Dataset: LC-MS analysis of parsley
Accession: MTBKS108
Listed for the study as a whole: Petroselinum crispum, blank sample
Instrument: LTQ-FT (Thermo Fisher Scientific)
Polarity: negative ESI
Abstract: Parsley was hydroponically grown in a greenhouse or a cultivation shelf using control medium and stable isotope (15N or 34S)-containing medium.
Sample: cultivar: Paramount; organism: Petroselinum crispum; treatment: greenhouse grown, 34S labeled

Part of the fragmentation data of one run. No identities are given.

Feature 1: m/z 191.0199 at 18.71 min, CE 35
173.031 [35]
171.034 [5]
155.030 [2]
129.047 [3]
126.953 [19]
110.974 [100]
109.005 [5]
92.985 [11]
86.978 [5]
85.018 [17]

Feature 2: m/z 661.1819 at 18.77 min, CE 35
643.297 [26]
629.283 [100]
619.280 [9]
611.161 [4]
601.319 [10]
585.201 [41]
567.122 [10]
513.279 [19]
495.106 [5]
471.195 [60]
453.078 [5]
435.249 [2]
411.240 [6]

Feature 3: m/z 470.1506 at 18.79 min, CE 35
396.025 [3]
347.211 [5]
341.237 [100]
175.946 [3]

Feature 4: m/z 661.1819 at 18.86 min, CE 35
643.269 [22]
629.201 [100]
619.201 [10]
611.166 [4]
601.163 [8]
585.242 [36]
569.210 [3]
567.295 [10]
513.179 [21]
471.241 [61]
453.140 [10]
411.255 [4]

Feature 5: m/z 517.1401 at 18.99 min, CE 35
499.358 [16]
498.571 [8]
471.524 [5]
413.118 [5]
388.696 [4]
375.228 [13]
343.101 [10]
337.120 [4]
303.225 [4]
191.096 [3]
175.011 [100]

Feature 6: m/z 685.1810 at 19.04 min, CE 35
667.220 [100]
625.156 [23]
581.218 [20]
539.097 [6]
521.145 [28]
345.105 [6]
321.000 [5]
303.254 [4]

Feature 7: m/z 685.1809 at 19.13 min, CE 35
667.250 [100]
666.600 [8]
625.117 [22]
581.291 [30]
539.098 [9]
527.152 [3]
521.135 [32]
363.105 [6]
344.915 [5]
321.139 [8]
303.102 [7]
216.873 [2]

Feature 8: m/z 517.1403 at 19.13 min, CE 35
481.193 [6]
472.969 [5]
432.679 [3]
429.126 [5]
427.009 [14]
389.285 [7]
387.012 [4]
381.127 [12]
369.376 [11]
354.963 [6]
343.160 [10]
337.242 [4]
174.972 [100]

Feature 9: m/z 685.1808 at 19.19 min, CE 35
667.197 [100]
666.579 [10]
625.249 [30]
581.284 [29]
539.100 [7]
521.239 [31]
363.184 [2]
345.031 [6]
321.067 [5]
303.121 [8]

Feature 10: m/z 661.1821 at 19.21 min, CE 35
644.272 [22]
643.228 [10]
630.279 [100]
629.194 [15]
620.262 [12]
602.221 [10]
601.374 [8]
586.285 [48]
585.293 [15]
568.207 [8]
567.301 [5]
514.206 [7]
496.169 [7]
495.004 [4]
473.182 [4]
472.216 [58]
471.224 [22]
454.316 [8]

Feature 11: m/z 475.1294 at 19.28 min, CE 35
457.861 [24]
457.182 [100]
431.214 [17]
428.961 [45]
412.706 [18]
357.038 [6]
345.821 [40]
344.158 [22]
311.056 [9]
303.200 [14]
294.081 [19]
280.163 [9]
224.986 [14]
178.968 [9]

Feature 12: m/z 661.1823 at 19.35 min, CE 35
643.234 [32]
629.160 [100]
619.312 [8]
611.391 [3]
601.164 [10]
585.307 [44]
567.204 [13]
535.283 [3]
525.311 [3]
513.236 [23]
495.200 [4]
471.311 [66]
453.229 [11]
435.242 [4]
411.145 [7]
393.014 [2]
381.235 [2]

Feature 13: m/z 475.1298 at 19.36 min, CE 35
456.929 [36]
429.162 [56]
412.664 [16]
387.268 [15]
385.010 [57]
376.920 [28]
375.146 [14]
371.051 [70]
361.341 [16]
356.055 [19]
347.252 [30]
345.273 [27]
300.895 [25]
298.854 [100]
280.985 [23]
269.174 [17]
190.822 [16]

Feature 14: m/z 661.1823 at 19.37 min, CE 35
644.310 [21]
630.242 [100]
629.624 [10]
620.269 [10]
612.311 [6]
602.222 [14]
586.330 [27]
585.370 [4]
568.279 [12]
567.143 [5]
544.208 [5]
526.137 [5]
514.147 [11]
472.231 [40]
471.297 [13]
453.985 [4]
435.227 [11]
322.208 [7]

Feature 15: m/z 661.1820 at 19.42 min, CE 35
643.221 [32]
629.191 [100]
619.290 [12]
611.297 [3]
601.249 [14]
585.258 [42]
567.228 [16]
535.199 [3]
525.222 [6]
513.200 [18]
495.087 [7]
471.236 [66]
463.278 [2]
453.280 [11]
411.272 [4]
393.147 [2]

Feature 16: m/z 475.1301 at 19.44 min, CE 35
457.030 [100]
455.121 [19]
445.451 [46]
432.929 [21]
431.194 [26]
429.096 [19]
402.945 [47]
385.238 [51]
384.173 [72]
383.029 [22]
362.884 [39]
359.319 [69]
352.376 [59]
347.340 [27]
345.853 [36]
207.061 [60]

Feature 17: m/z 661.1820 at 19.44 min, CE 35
644.237 [45]
643.084 [7]
630.152 [100]
629.118 [23]
620.271 [7]
619.322 [13]
602.210 [31]
586.282 [39]
585.266 [5]
568.155 [14]
567.256 [6]
496.095 [7]
495.180 [6]
472.321 [50]
471.267 [35]
453.382 [8]
436.334 [8]
394.475 [8]

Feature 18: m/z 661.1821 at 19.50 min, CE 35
643.305 [30]
629.285 [100]
619.303 [10]
601.266 [16]
585.243 [36]
567.122 [10]
549.448 [3]
525.048 [3]
513.179 [17]
495.170 [8]
471.198 [65]
453.054 [7]
435.251 [2]
411.174 [6]
381.160 [3]

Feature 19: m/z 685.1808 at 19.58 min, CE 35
667.203 [100]
625.213 [23]
581.140 [21]
539.100 [10]
521.195 [20]
405.149 [2]
363.192 [4]
345.056 [3]
321.068 [10]
303.077 [8]

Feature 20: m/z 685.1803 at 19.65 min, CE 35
667.172 [100]
625.276 [15]
581.254 [38]
539.224 [7]
521.120 [19]
497.106 [3]
479.113 [2]
436.965 [2]
363.099 [3]
345.177 [5]
321.160 [8]
303.105 [4]

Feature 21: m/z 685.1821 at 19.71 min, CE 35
667.205 [100]
625.215 [25]
581.234 [21]
539.094 [5]
521.224 [21]
363.125 [5]
345.195 [3]
321.117 [6]
303.115 [10]
217.185 [3]

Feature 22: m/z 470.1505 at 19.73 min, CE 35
451.827 [3]
425.887 [3]
423.885 [16]
422.117 [3]
410.112 [3]
393.898 [3]
383.128 [6]
357.974 [6]
341.214 [100]
260.198 [2]
141.978 [3]

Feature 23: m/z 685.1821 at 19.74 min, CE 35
668.212 [100]
666.977 [6]
643.109 [4]
626.252 [12]
581.717 [16]
552.198 [7]
540.638 [5]
539.953 [7]
528.509 [2]
522.147 [5]
521.217 [3]
495.961 [2]
437.384 [3]
364.057 [2]
363.115 [11]
344.900 [8]
322.367 [3]
303.087 [5]

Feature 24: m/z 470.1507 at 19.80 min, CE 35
452.015 [10]
434.082 [7]
384.097 [3]
382.017 [3]
380.140 [3]
371.940 [4]
363.897 [4]
342.097 [3]
341.062 [100]
307.751 [6]
178.983 [7]

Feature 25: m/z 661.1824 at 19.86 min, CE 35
643.231 [34]
629.268 [100]
619.253 [13]
611.096 [5]
601.389 [12]
585.153 [43]
567.309 [10]
549.058 [2]
543.274 [3]
513.094 [20]
494.996 [2]
481.197 [2]
471.220 [71]
453.239 [9]
435.388 [3]
411.085 [4]
375.160 [2]
316.892 [2]

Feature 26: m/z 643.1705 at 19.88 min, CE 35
625.043 [100]
539.228 [35]
497.220 [10]
479.159 [24]
467.216 [5]
321.054 [7]
303.063 [9]
217.002 [3]

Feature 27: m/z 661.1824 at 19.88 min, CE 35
644.173 [35]
630.303 [100]
629.361 [31]
602.498 [5]
601.845 [4]
588.286 [5]
586.243 [47]
583.884 [4]
570.272 [7]
568.188 [17]
525.909 [3]
514.237 [25]
472.306 [42]
471.338 [35]
470.003 [4]
454.393 [4]
436.529 [9]
435.256 [4]

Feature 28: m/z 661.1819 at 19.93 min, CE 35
643.165 [35]
629.258 [100]
619.298 [14]
601.241 [8]
585.280 [27]
567.280 [13]
549.365 [3]
525.123 [4]
513.374 [15]
495.223 [4]
471.158 [73]
453.117 [8]
435.122 [3]
411.302 [4]
403.106 [3]

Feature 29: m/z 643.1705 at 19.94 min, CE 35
625.154 [100]
539.709 [2]
539.083 [39]
497.190 [6]
479.096 [25]
437.193 [5]
321.196 [6]
303.012 [7]

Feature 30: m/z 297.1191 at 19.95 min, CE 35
283.065 [7]
269.135 [8]
262.799 [5]
251.050 [16]
236.958 [8]
178.930 [79]
160.950 [47]
158.966 [9]
143.047 [46]
134.982 [100]
131.044 [8]
125.081 [6]
118.945 [31]
112.996 [30]
102.908 [6]
100.893 [33]
88.908 [41]
86.891 [8]

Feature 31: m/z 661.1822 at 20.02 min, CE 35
643.265 [46]
629.206 [100]
619.190 [11]
611.338 [3]
601.309 [13]
587.277 [4]
585.202 [71]
567.298 [13]
513.168 [23]
507.125 [4]
495.284 [4]
471.223 [80]
453.239 [10]
435.183 [4]
420.950 [3]
411.199 [4]
381.393 [2]

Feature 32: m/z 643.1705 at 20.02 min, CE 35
625.102 [100]
539.067 [44]
497.135 [15]
479.211 [24]
478.571 [2]
320.898 [5]
303.057 [13]
217.141 [2]

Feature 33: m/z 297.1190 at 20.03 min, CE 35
282.312 [5]
279.142 [4]
269.119 [5]
253.102 [13]
251.057 [9]
234.908 [3]
195.082 [3]
178.990 [90]
160.947 [79]
159.001 [4]
145.032 [3]
142.957 [34]
135.020 [100]
131.071 [8]
119.026 [21]
112.957 [25]
100.889 [21]
89.002 [24]

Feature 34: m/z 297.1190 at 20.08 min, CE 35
251.175 [3]
192.818 [2]
179.003 [86]
160.959 [70]
158.974 [3]
148.883 [5]
143.060 [35]
134.995 [100]
130.924 [10]
118.926 [34]
115.002 [6]
113.055 [37]
100.868 [23]
99.128 [2]
96.970 [4]
95.034 [2]
89.015 [15]
87.031 [4]

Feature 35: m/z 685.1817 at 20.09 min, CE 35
667.270 [100]
625.131 [29]
581.245 [18]
551.045 [2]
539.282 [7]
521.229 [24]
479.071 [2]
344.991 [2]
321.100 [4]
303.105 [9]

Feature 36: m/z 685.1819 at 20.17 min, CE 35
667.102 [100]
625.201 [25]
581.044 [19]
539.006 [12]
521.107 [16]
479.157 [3]
345.084 [5]
321.175 [3]
303.101 [6]

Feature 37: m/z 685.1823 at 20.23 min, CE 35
668.215 [5]
667.159 [100]
625.129 [27]
581.237 [18]
539.198 [4]
521.264 [35]
343.065 [4]
321.040 [7]
217.270 [3]

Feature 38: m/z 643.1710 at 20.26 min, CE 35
626.158 [100]
540.159 [19]
539.206 [8]
511.847 [2]
498.184 [15]
497.180 [4]
480.102 [22]
479.222 [5]
438.091 [3]
437.191 [2]
420.807 [2]
321.222 [3]
304.023 [4]
303.182 [7]

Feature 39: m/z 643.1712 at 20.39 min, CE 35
625.136 [100]
539.206 [35]
497.136 [16]
479.152 [31]
437.182 [2]
321.176 [8]
303.136 [13]

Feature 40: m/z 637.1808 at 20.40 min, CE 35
589.850 [3]
576.865 [2]
538.995 [12]
536.409 [3]
507.699 [3]
503.275 [100]
475.137 [10]
455.096 [7]
394.961 [8]
287.819 [5]

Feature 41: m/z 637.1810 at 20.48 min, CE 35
619.278 [7]
590.994 [3]
547.506 [7]
527.308 [5]
507.949 [4]
503.280 [100]
475.343 [3]
460.859 [2]
445.307 [2]
292.999 [4]

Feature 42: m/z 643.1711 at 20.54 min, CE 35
625.217 [100]
539.268 [33]
497.226 [12]
479.261 [23]
437.165 [2]
321.129 [6]
303.114 [8]

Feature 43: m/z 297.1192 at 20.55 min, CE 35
193.101 [4]
178.867 [20]
160.958 [35]
159.012 [4]
149.132 [3]
143.020 [13]
135.026 [100]
130.997 [4]
118.994 [13]
117.028 [3]
113.048 [18]
100.896 [15]
99.029 [2]
97.025 [2]
88.959 [10]
87.013 [2]

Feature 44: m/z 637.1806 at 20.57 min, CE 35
600.596 [8]
592.855 [13]
589.904 [13]
503.281 [100]
499.167 [18]
477.988 [12]
342.297 [11]
295.074 [67]

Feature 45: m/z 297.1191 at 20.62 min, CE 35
193.075 [2]
178.983 [22]
161.015 [39]
158.959 [4]
142.963 [13]
135.032 [100]
131.043 [5]
119.022 [12]
117.038 [3]
113.047 [21]
101.008 [23]
89.007 [10]

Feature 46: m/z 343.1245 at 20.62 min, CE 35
297.090 [100]

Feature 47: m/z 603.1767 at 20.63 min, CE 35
571.276 [5]
543.190 [100]
525.190 [23]
511.138 [4]
493.244 [5]
471.129 [38]
439.157 [3]
411.133 [10]
393.139 [2]
379.117 [3]
377.283 [2]
361.193 [3]
339.235 [2]
317.203 [3]

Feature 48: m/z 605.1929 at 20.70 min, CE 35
587.248 [3]
573.132 [100]
544.374 [4]
529.283 [4]
511.237 [5]
485.376 [2]
415.230 [13]
397.168 [6]
329.217 [4]
317.114 [6]
283.180 [10]
265.082 [15]
247.175 [3]
245.005 [2]
214.975 [3]
205.080 [2]

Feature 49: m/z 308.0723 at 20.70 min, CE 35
290.117 [63]
273.216 [4]
272.105 [100]
255.204 [3]
254.092 [93]
210.234 [5]
179.118 [15]
162.067 [11]
143.066 [9]
128.085 [8]

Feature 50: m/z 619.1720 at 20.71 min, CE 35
601.181 [26]
587.192 [100]
575.342 [4]
569.271 [5]
543.334 [59]
525.254 [9]
507.225 [2]
471.195 [38]
453.243 [6]
429.192 [99]
411.210 [7]
393.078 [3]
317.197 [3]

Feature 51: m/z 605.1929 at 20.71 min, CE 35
588.169 [7]
574.274 [100]
573.188 [15]
530.203 [3]
512.212 [7]
511.035 [3]
486.221 [4]
416.186 [10]
415.144 [7]
398.247 [2]
397.252 [3]
330.208 [3]
318.100 [6]
317.081 [2]
284.207 [6]
283.114 [9]
266.086 [9]
265.142 [11]

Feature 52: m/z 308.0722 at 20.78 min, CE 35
290.063 [62]
289.346 [6]
273.154 [5]
272.068 [96]
255.174 [4]
254.130 [100]
215.049 [2]
210.112 [5]
178.997 [18]
162.011 [11]
143.064 [11]
128.077 [9]

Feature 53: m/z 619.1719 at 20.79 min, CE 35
601.289 [31]
587.212 [98]
575.147 [5]
569.236 [4]
543.195 [74]
525.197 [11]
471.243 [40]
453.237 [7]
429.126 [100]
411.209 [8]
393.226 [3]
317.087 [3]

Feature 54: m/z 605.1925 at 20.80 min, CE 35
587.133 [7]
573.248 [100]
555.228 [3]
545.294 [6]
544.278 [3]
529.132 [4]
511.252 [2]
473.343 [3]
472.284 [3]
415.243 [17]
397.175 [7]
329.133 [2]
317.172 [8]
283.191 [13]
265.046 [17]
247.104 [3]
214.987 [3]
173.056 [2]

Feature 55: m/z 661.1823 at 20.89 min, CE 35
643.146 [25]
629.209 [100]
619.170 [11]
617.119 [4]
611.107 [3]
601.208 [10]
585.228 [41]
569.107 [2]
567.256 [14]
513.233 [16]
507.364 [2]
495.291 [5]
471.293 [55]
453.252 [10]
435.272 [4]
411.107 [4]
403.066 [2]

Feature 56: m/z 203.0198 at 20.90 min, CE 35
185.099 [16]
159.062 [15]
156.033 [8]
140.878 [70]
129.087 [11]
116.997 [3]
114.985 [42]
112.928 [5]
111.054 [2]
98.959 [3]
97.018 [100]
87.020 [11]
84.977 [3]
79.056 [5]
71.018 [2]
69.055 [46]

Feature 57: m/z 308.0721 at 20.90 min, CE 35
290.115 [71]
272.168 [98]
254.149 [100]
214.949 [2]
210.148 [4]
179.020 [21]
161.946 [11]
143.008 [10]
128.081 [10]

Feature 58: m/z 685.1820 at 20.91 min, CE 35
667.064 [100]
625.257 [21]
581.187 [20]
539.107 [12]
521.183 [25]
481.054 [3]
479.386 [2]
362.956 [2]
345.025 [6]
321.107 [5]
303.093 [5]

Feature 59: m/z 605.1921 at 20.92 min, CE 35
587.355 [32]
573.298 [100]
529.171 [5]
511.290 [11]
485.270 [5]
473.235 [13]
471.098 [7]
443.273 [12]
429.058 [10]
415.229 [10]
397.167 [10]
329.238 [6]
318.369 [8]
317.275 [10]
283.227 [15]
265.150 [26]
247.193 [6]
215.013 [7]

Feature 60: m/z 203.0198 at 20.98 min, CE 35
184.952 [22]
159.086 [13]
156.112 [3]
140.889 [91]
128.962 [7]
122.953 [2]
116.995 [4]
114.933 [44]
112.905 [7]
110.994 [3]
98.866 [4]
97.018 [100]
86.930 [12]
85.008 [3]
78.918 [7]
72.989 [11]
71.015 [4]
69.035 [46]

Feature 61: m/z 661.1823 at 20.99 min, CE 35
643.267 [25]
629.191 [100]
619.300 [8]
601.265 [12]
585.320 [42]
569.156 [3]
567.293 [14]
535.300 [3]
525.354 [4]
513.224 [18]
495.201 [8]
471.205 [66]
463.122 [2]
456.974 [3]
453.219 [6]
429.248 [2]
411.146 [7]

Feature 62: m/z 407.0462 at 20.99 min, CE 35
389.109 [73]
338.935 [4]
303.105 [100]
275.013 [18]
233.046 [22]
203.046 [65]
193.043 [3]
192.058 [3]
190.987 [5]

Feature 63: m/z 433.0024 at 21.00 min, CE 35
415.063 [26]
402.909 [5]
329.016 [9]
241.032 [2]
203.014 [7]
191.039 [100]
172.889 [2]

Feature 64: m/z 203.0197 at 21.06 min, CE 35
185.031 [16]
159.059 [9]
155.978 [2]
140.966 [74]
131.079 [2]
128.999 [8]
122.909 [2]
116.952 [3]
114.942 [38]
113.001 [3]
111.050 [3]
98.968 [2]
96.989 [100]
86.983 [13]
85.046 [3]
78.983 [4]
72.982 [8]
69.001 [36]

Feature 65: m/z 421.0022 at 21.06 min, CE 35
402.886 [8]
317.059 [7]
191.027 [100]

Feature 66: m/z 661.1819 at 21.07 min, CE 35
643.199 [32]
629.329 [100]
619.207 [14]
601.211 [14]
587.252 [3]
585.239 [34]
569.239 [4]
567.231 [12]
535.262 [2]
525.165 [4]
513.270 [18]
495.270 [5]
471.181 [69]
457.036 [4]
453.242 [12]
435.158 [2]
411.198 [3]
403.182 [2]

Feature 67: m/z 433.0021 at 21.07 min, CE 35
415.063 [20]
329.128 [14]
203.046 [9]
191.043 [100]

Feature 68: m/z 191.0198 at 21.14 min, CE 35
173.019 [18]
128.985 [2]
110.920 [100]

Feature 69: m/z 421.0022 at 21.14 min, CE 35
403.048 [8]
317.045 [7]
190.944 [100]
172.997 [2]

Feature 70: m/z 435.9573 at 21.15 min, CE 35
417.963 [71]
417.267 [7]
399.943 [4]
392.013 [32]
373.900 [4]
345.842 [15]
331.998 [100]
330.872 [8]
329.405 [10]
301.839 [34]
289.920 [4]
287.908 [7]
285.787 [6]
257.944 [73]
243.948 [5]
213.802 [4]
200.015 [17]
191.057 [5]

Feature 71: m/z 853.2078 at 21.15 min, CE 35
834.731 [100]

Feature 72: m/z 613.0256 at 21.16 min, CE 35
421.089 [100]
402.985 [6]

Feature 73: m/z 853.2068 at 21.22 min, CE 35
754.892 [42]
660.838 [77]
510.813 [100]

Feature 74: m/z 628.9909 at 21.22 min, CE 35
610.955 [13]
549.492 [8]
531.200 [21]
525.079 [20]
437.054 [100]
